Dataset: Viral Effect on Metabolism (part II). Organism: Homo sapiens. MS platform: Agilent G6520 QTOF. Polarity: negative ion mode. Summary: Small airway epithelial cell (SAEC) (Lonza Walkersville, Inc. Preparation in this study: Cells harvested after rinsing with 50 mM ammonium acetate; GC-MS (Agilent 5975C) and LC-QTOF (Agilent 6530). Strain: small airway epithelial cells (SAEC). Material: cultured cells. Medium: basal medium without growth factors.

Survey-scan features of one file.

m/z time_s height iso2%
433.295 851 2.0e4 -
172.958 851 1.4e4 -
285.046 851 5.6e3 -
459.310 852 5.1e3 -
489.280 852 3.9e3 -
154.946 855 9.4e3 -
253.021 856 5.9e3 -
138.950 862 9.3e3 -
416.270 865 6.5e3 -
1040.039 867 4.2e3 -
220.887 869 6.0e3 -
247.049 869 5.8e3 -
285.046 872 5.6e3 -
177.041 877 6.3e3 -
387.996 878 3.9e3 -
403.970 878 3.9e3 -
695.077 880 5.4e3 26
689.069 881 6.0e3 34
160.007 881 5.8e3 -
711.051 881 4.5e3 -
675.095 881 3.9e3 -
651.114 882 4.5e4 22
128.035 882 1.2e4 -
228.098 882 9.7e3 -
288.065 882 8.5e3 9
381.987 882 7.0e3 -
613.158 882 6.1e3 18
210.088 882 4.6e3 -
306.076 883 1.6e6 6
344.031 883 7.5e4 13
272.088 883 6.3e4 3
350.039 883 9.0e3 -
328.058 884 9.3e4 6
635.141 884 5.6e4 15
673.096 884 1.8e4 -
143.046 884 1.6e4 -
366.013 884 1.6e4 -
657.122 884 1.1e4 17
254.077 884 9.6e3 -
260.088 885 6.7e3 -
248.974 896 2.3e4 -
345.079 900 2.2e4 13
172.037 900 2.0e4 -
367.061 900 5.9e3 -
487.281 900 3.9e3 -
383.036 901 4.3e3 -
122.968 906 4.1e3 -
253.020 908 6.2e3 28
285.046 910 5.8e3 -
204.913 912 4.6e3 -
329.031 918 1.2e4 -
188.057 923 4.2e4 2
232.011 923 7.1e3 -
210.029 924 1.2e4 -
344.021 924 3.9e3 -
174.042 925 2.4e4 -
161.046 928 1.9e4 -
147.030 930 1.2e4 -
238.979 930 5.2e3 -
613.139 932 8.8e3 -
353.050 934 4.7e3 13
133.014 936 1.8e5 1
115.004 936 3.9e4 -
71.014 936 6.6e3 -
154.993 937 4.5e3 -
112.040 939 9.0e3 -
188.981 940 6.5e3 -
229.012 945 7.6e3 -
606.073 946 9.6e4 6
644.029 946 1.2e4 14
171.007 946 7.7e3 -
628.055 947 1.5e4 8
302.534 947 4.6e3 -
96.970 948 6.4e3 -
289.033 948 6.2e3 -
265.043 950 5.6e4 -
259.022 952 4.0e4 -
565.047 953 1.3e5 5
249.021 953 4.0e3 -
587.028 954 1.8e4 6
603.002 954 1.4e4 12
145.015 955 5.1e3 -
664.116 959 7.2e3 -
425.080 961 1.1e4 13
346.055 971 2.6e4 4
202.976 978 9.9e3 10
165.020 979 7.9e5 1
121.030 979 6.8e5 1
77.040 979 4.3e4 -
187.001 979 1.7e4 -
353.027 979 1.1e4 -
588.073 989 6.2e3 -
581.368 992 7.4e3 -
604.068 992 5.2e3 -
249.018 996 4.2e3 -
174.950 1002 5.3e3 -
611.143 1010 3.9e4 16
633.125 1010 8.3e3 18
305.067 1010 5.2e3 -
649.099 1010 5.2e3 26
982.995 1024 2.0e4 -
1176.234 1024 5.0e3 -
955.972 1024 4.3e3 -
247.055 1038 5.5e3 -
304.079 1049 7.3e3 -
275.017 1065 6.7e3 -
422.087 1067 5.2e3 14
197.040 1073 8.3e4 -
191.020 1073 6.4e4 -
116.026 1073 9.7e3 -
111.009 1074 5.2e3 -
579.025 1078 5.0e4 5
601.007 1079 7.4e3 -
402.994 1079 5.3e3 -
616.981 1080 5.3e3 -
184.986 1087 4.8e3 -
390.253 1095 5.1e3 -
402.010 1101 5.6e3 -
447.274 1102 4.4e3 -
402.994 1117 1.1e4 6
426.021 1124 1.3e5 3
463.977 1124 9.0e3 12
448.003 1125 1.5e4 4
441.039 1125 1.3e4 -
449.290 1139 4.4e3 -
408.281 1140 4.8e3 -
342.043 1155 1.6e4 5
240.051 1155 8.5e3 -
320.062 1156 6.0e4 3
302.051 1156 3.5e4 3
358.017 1156 9.3e3 -
338.988 1161 2.9e4 -
360.970 1161 6.9e3 -
442.016 1172 1.4e4 -
744.083 1195 5.6e3 9
481.976 1196 2.9e4 -
503.956 1196 5.5e3 -
371.537 1196 4.5e3 -
402.011 1197 4.2e3 -
482.960 1203 4.2e4 4
504.939 1203 9.9e3 -
402.994 1203 6.0e3 -
520.916 1203 4.0e3 -
338.990 1208 4.3e3 -
587.967 1212 4.1e3 -
263.475 1212 3.9e3 -
527.965 1214 4.4e4 -
516.972 1214 4.3e3 -
505.987 1216 2.1e5 4
543.942 1216 1.8e4 -
529.961 1216 4.1e3 -
528.965 1217 8.5e3 -
549.946 1217 6.3e3 -
426.021 1220 2.3e4 -
565.929 1220 6.5e3 -
442.015 1281 6.5e3 -
559.937 1281 4.2e3 14
521.982 1282 4.5e4 4
543.960 1282 9.8e3 10
264.952 1336 5.3e3 -
247.055 1346 4.3e3 -
258.921 1407 9.8e3 -
210.919 1436 4.4e3 -
337.898 1437 4.5e3 -
335.901 1443 4.4e3 -
982.994 1452 2.3e4 -
1176.235 1452 5.7e3 -
955.971 1452 4.7e3 -
116.963 1456 4.9e3 -
396.864 1464 7.4e3 -
336.898 1468 1.7e4 -
194.940 1474 7.2e3 -
474.841 1502 4.2e3 -
234.923 1512 4.1e3 -
292.891 1519 1.3e4 -
233.924 1529 4.4e3 -
310.901 1535 6.1e3 -
286.912 1553 4.0e3 -
247.055 1570 4.8e3 -
232.925 1588 2.5e4 -
174.956 1591 9.1e3 -
247.051 1591 4.7e3 -
156.947 1593 6.0e3 -
172.958 1594 1.1e5 -
154.948 1594 6.8e4 -
136.937 1595 1.8e4 -
155.947 1596 7.4e3 -
173.958 1599 1.1e4 -
271.031 1601 6.7e3 -
416.270 1605 7.8e3 -
434.298 1606 1.2e4 -
459.310 1606 5.9e3 -
275.221 1607 2.8e4 -
253.021 1607 1.2e4 -
315.254 1607 5.0e3 -
407.281 1608 2.8e4 10
285.047 1608 1.2e4 -
318.263 1608 4.4e3 -
390.254 1609 9.5e3 -
607.384 1609 6.8e3 -
